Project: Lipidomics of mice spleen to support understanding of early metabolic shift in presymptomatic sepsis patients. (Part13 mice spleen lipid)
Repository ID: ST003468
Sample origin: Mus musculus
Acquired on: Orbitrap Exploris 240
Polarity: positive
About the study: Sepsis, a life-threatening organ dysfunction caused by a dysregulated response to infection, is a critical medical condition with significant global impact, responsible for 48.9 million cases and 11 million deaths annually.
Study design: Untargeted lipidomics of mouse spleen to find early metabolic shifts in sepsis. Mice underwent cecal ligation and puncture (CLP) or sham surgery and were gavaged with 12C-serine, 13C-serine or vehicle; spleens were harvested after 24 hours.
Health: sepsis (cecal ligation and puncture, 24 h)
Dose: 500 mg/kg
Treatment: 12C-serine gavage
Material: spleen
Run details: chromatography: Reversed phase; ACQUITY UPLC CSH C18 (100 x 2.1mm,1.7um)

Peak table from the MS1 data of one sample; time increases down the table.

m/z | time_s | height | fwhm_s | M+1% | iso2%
790.491 | 416 | 2.2e5 | 9 | 39 | -
760.200 | 418 | 5.2e5 | 7 | 67 | 51
680.480 | 418 | 4.0e5 | 6 | 49 | -
1001.269 | 419 | 2.1e5 | 8 | - | -
812.544 | 420 | 5.2e5 | 9 | 52 | -
986.216 | 420 | 5.1e5 | 13 | 91 | -
1002.269 | 420 | 2.2e5 | 7 | 50 | 36
1000.269 | 420 | 2.1e5 | 8 | - | -
760.628 | 420 | 2.9e5 | 8 | 48 | -
1043.279 | 421 | 2.5e5 | 11 | 87 | 55
790.538 | 422 | 4.4e5 | 9 | 58 | -
737.641 | 422 | 3.5e5 | 8 | - | -
746.511 | 422 | 2.3e5 | 8 | 46 | -
1042.279 | 422 | 2.2e5 | 11 | - | -
988.215 | 422 | 4.7e5 | 12 | 57 | 32
854.570 | 423 | 4.6e5 | 12 | 53 | 18
880.509 | 424 | 2.2e5 | 9 | 64 | -
686.219 | 424 | 9.7e5 | 9 | 61 | 50
858.526 | 424 | 8.1e5 | 9 | 58 | -
874.492 | 424 | 5.7e5 | 8 | 50 | -
896.474 | 424 | 2.2e5 | 9 | 52 | -
736.511 | 425 | 2.4e5 | 9 | 45 | -
729.590 | 426 | 1.4e6 | 8 | 41 | 11
814.572 | 428 | 2.8e5 | 9 | - | -
526.483 | 429 | 6.8e5 | 7 | 33 | -
599.572 | 429 | 3.7e5 | 8 | 52 | -
758.276 | 430 | 3.1e5 | 7 | 69 | -
786.312 | 430 | 1.3e6 | 7 | 58 | 57
766.574 | 430 | 9.9e5 | 10 | 44 | -
785.286 | 430 | 5.3e5 | 7 | - | -
818.278 | 430 | 3.4e5 | 3 | - | -
767.187 | 430 | 3.4e5 | 6 | - | -
548.465 | 430 | 3.1e5 | 8 | - | -
385.754 | 430 | 3.1e5 | 5 | 48 | -
884.493 | 430 | 3.0e5 | 7 | - | -
625.298 | 430 | 2.5e5 | 7 | - | -
800.322 | 431 | 1.8e6 | 6 | 56 | 45
667.176 | 431 | 1.6e6 | 7 | 61 | 44
745.191 | 431 | 4.8e5 | 7 | 71 | -
765.192 | 431 | 4.4e5 | 7 | - | -
609.326 | 431 | 3.6e5 | 7 | 40 | -
891.529 | 431 | 2.8e5 | 8 | - | -
734.604 | 431 | 2.4e5 | 6 | - | -
839.199 | 431 | 2.2e5 | 8 | - | -
816.506 | 432 | 6.4e5 | 8 | 59 | -
771.273 | 432 | 4.4e5 | 6 | - | -
359.029 | 432 | 3.9e5 | 7 | - | -
299.062 | 432 | 3.0e5 | 9 | - | -
745.374 | 432 | 2.5e5 | 5 | - | -
242.121 | 432 | 2.5e5 | 28 | - | -
749.215 | 432 | 2.5e5 | 5 | - | -
750.217 | 432 | 2.3e5 | 5 | - | -
424.363 | 432 | 2.2e5 | 24 | - | -
429.089 | 432 | 4.3e5 | 7 | - | -
355.070 | 432 | 4.3e5 | 6 | - | -
819.610 | 432 | 3.4e5 | 9 | - | -
777.286 | 432 | 2.8e5 | 7 | - | -
604.371 | 432 | 2.7e5 | 8 | - | -
587.344 | 432 | 2.3e5 | 8 | - | -
790.248 | 433 | 9.9e5 | 6 | 69 | 69
760.200 | 434 | 1.8e6 | 7 | - | -
761.201 | 434 | 1.5e6 | 7 | 75 | 39
836.200 | 434 | 5.5e5 | 10 | 82 | 75
776.292 | 434 | 5.0e5 | 8 | - | -
884.613 | 434 | 4.3e5 | 7 | - | -
427.252 | 434 | 4.2e5 | 6 | 37 | -
766.191 | 434 | 3.4e5 | 7 | - | -
632.400 | 434 | 2.5e5 | 6 | - | -
239.149 | 434 | 2.4e5 | 24 | - | -
753.541 | 434 | 2.3e5 | 4 | - | -
818.603 | 434 | 6.3e5 | 11 | - | -
371.240 | 434 | 3.9e5 | 11 | - | -
764.201 | 434 | 2.1e5 | 5 | - | -
738.507 | 435 | 1.2e6 | 7 | 49 | -
438.379 | 435 | 2.6e5 | 60 | - | -
968.264 | 435 | 2.1e5 | 4 | 98 | -
910.550 | 436 | 1.3e6 | 7 | - | -
222.113 | 436 | 3.1e5 | 22 | - | -
910.217 | 436 | 2.5e5 | 3 | - | -
925.514 | 437 | 1.4e6 | 7 | 50 | -
742.576 | 437 | 1.3e6 | 8 | 44 | -
993.498 | 437 | 4.2e5 | 5 | - | -
960.652 | 437 | 3.7e5 | 5 | - | -
909.546 | 437 | 2.4e6 | 8 | - | -
911.553 | 437 | 4.2e5 | 6 | - | -
932.622 | 438 | 8.6e5 | 9 | - | -
496.420 | 438 | 3.2e5 | 4 | - | -
930.610 | 439 | 1.5e6 | 8 | 58 | -
793.557 | 439 | 1.0e6 | 7 | - | -
783.450 | 439 | 8.7e5 | 8 | - | -
802.548 | 439 | 7.8e5 | 7 | - | -
704.523 | 439 | 4.2e5 | 19 | - | -
859.603 | 439 | 2.4e6 | 7 | 35 | -
203.086 | 439 | 1.5e6 | 7 | - | -
801.544 | 439 | 1.2e6 | 7 | 118 | -
783.695 | 439 | 8.6e5 | 7 | - | -
841.623 | 439 | 6.4e5 | 9 | 66 | -
941.546 | 439 | 4.3e5 | 9 | - | -
802.473 | 439 | 3.8e5 | 9 | - | -
227.452 | 439 | 2.8e5 | 10 | - | -
1218.828 | 440 | 7.4e5 | 8 | 57 | -
855.661 | 440 | 5.2e5 | 9 | - | -
889.526 | 440 | 5.2e5 | 10 | - | -
411.263 | 440 | 4.7e5 | 8 | - | -
938.533 | 440 | 4.5e5 | 9 | - | -
835.536 | 440 | 4.2e5 | 7 | 104 | -
779.545 | 440 | 4.0e5 | 5 | - | -
227.449 | 440 | 3.7e5 | 8 | - | -
805.050 | 441 | 1.0e6 | 8 | - | -
805.508 | 441 | 4.5e5 | 7 | - | -
863.292 | 441 | 4.5e5 | 7 | - | -
517.886 | 441 | 4.4e5 | 6 | - | -
445.120 | 441 | 2.5e5 | 9 | - | -
762.530 | 441 | 1.6e6 | 10 | 45 | -
786.504 | 441 | 1.5e6 | 8 | 43 | -
794.058 | 441 | 1.1e6 | 7 | 76 | -
1192.326 | 441 | 6.6e5 | 6 | 86 | -
1184.839 | 441 | 6.4e5 | 5 | 108 | -
796.583 | 441 | 3.7e5 | 15 | - | -
238.099 | 441 | 2.3e5 | 16 | - | -
410.762 | 442 | 1.2e6 | 7 | - | -
840.625 | 442 | 6.3e5 | 11 | - | -
1219.333 | 442 | 6.1e5 | 6 | - | -
794.597 | 442 | 5.2e5 | 4 | - | -
866.525 | 443 | 1.5e6 | 9 | 51 | -
872.539 | 443 | 9.3e5 | 10 | 61 | -
862.507 | 443 | 3.6e5 | 6 | - | -
836.607 | 443 | 1.3e6 | 12 | 37 | -
966.528 | 443 | 4.2e5 | 6 | - | -
222.113 | 443 | 3.3e5 | 4 | - | -
553.503 | 443 | 2.7e5 | 4 | - | -
770.511 | 444 | 9.5e5 | 20 | 67 | -
884.614 | 444 | 3.3e5 | 9 | - | -
769.593 | 445 | 1.5e6 | 9 | - | -
722.513 | 445 | 1.3e6 | 8 | - | -
552.498 | 445 | 4.1e5 | 7 | - | -
670.242 | 445 | 2.6e5 | 7 | - | -
297.082 | 446 | 2.8e5 | 13 | - | -
857.587 | 446 | 2.4e5 | 6 | - | -
723.516 | 447 | 6.4e5 | 8 | 27 | -
652.449 | 447 | 2.2e5 | 6 | - | -
540.535 | 447 | 1.3e6 | 7 | 47 | -
371.240 | 447 | 4.7e5 | 11 | - | -
659.528 | 449 | 1.3e6 | 7 | 51 | 11
680.481 | 449 | 6.3e5 | 7 | 50 | -
607.391 | 449 | 2.6e5 | 7 | - | -
544.456 | 449 | 2.4e5 | 5 | 44 | -
586.439 | 450 | 9.7e5 | 8 | 40 | -
857.185 | 451 | 1.5e6 | 7 | - | -
819.262 | 451 | 6.8e5 | 8 | - | -
727.572 | 451 | 6.1e5 | 9 | - | -
788.232 | 451 | 3.5e5 | 5 | 74 | 76
631.497 | 451 | 3.1e5 | 5 | - | -
873.161 | 451 | 1.7e6 | 7 | 78 | 76
865.650 | 451 | 3.0e5 | 8 | - | -
866.641 | 451 | 2.6e5 | 7 | - | -
816.263 | 452 | 1.9e6 | 7 | 83 | -
858.184 | 452 | 1.3e6 | 6 | 78 | 44
754.575 | 452 | 6.7e5 | 10 | 54 | -
878.243 | 452 | 6.4e5 | 7 | 89 | -
864.230 | 452 | 5.7e5 | 6 | 72 | 76
423.770 | 452 | 3.8e5 | 6 | - | -
913.198 | 452 | 3.2e5 | 5 | - | -
704.212 | 452 | 2.4e5 | 8 | - | -
837.200 | 453 | 2.0e6 | 7 | 76 | 48
766.562 | 453 | 1.3e6 | 9 | 57 | -
577.519 | 453 | 7.5e5 | 9 | - | -
774.544 | 453 | 6.6e5 | 9 | 69 | -
818.193 | 453 | 2.4e6 | 7 | 67 | 40
836.198 | 453 | 2.3e6 | 7 | - | -
846.540 | 453 | 2.2e6 | 9 | 49 | -
536.504 | 453 | 1.7e6 | 6 | 37 | -
818.606 | 453 | 1.6e6 | 8 | 39 | -
558.486 | 453 | 8.7e5 | 6 | 46 | -
863.564 | 453 | 6.2e5 | 5 | - | -
892.539 | 453 | 5.6e5 | 18 | - | -
914.196 | 453 | 3.2e5 | 5 | - | -
728.576 | 453 | 2.6e5 | 6 | - | -
299.062 | 453 | 2.2e5 | 7 | - | -
686.220 | 454 | 1.5e6 | 9 | 63 | -
858.229 | 454 | 5.1e5 | 6 | - | -
689.217 | 454 | 3.3e5 | 6 | - | -
880.590 | 455 | 1.6e6 | 7 | 60 | -
738.529 | 455 | 1.0e6 | 6 | - | -
518.493 | 455 | 9.0e5 | 7 | 50 | -
850.492 | 455 | 4.0e5 | 7 | - | -
274.274 | 455 | 3.0e5 | 10 | - | -
627.533 | 455 | 2.9e5 | 3 | - | -
834.528 | 455 | 9.4e5 | 9 | 66 | -
802.550 | 455 | 5.9e5 | 5 | 77 | -
688.216 | 456 | 7.7e5 | 9 | - | -
682.563 | 456 | 6.7e5 | 7 | - | -
202.149 | 456 | 3.2e5 | 7 | - | -
1480.117 | 457 | 7.7e5 | 6 | 76 | -
1207.335 | 457 | 5.6e5 | 5 | 126 | -
794.570 | 457 | 3.8e5 | 4 | - | -
739.535 | 457 | 3.7e5 | 5 | - | -
203.086 | 457 | 1.6e6 | 9 | - | -
770.562 | 457 | 8.2e5 | 5 | - | -
1156.323 | 457 | 7.0e5 | 7 | - | -
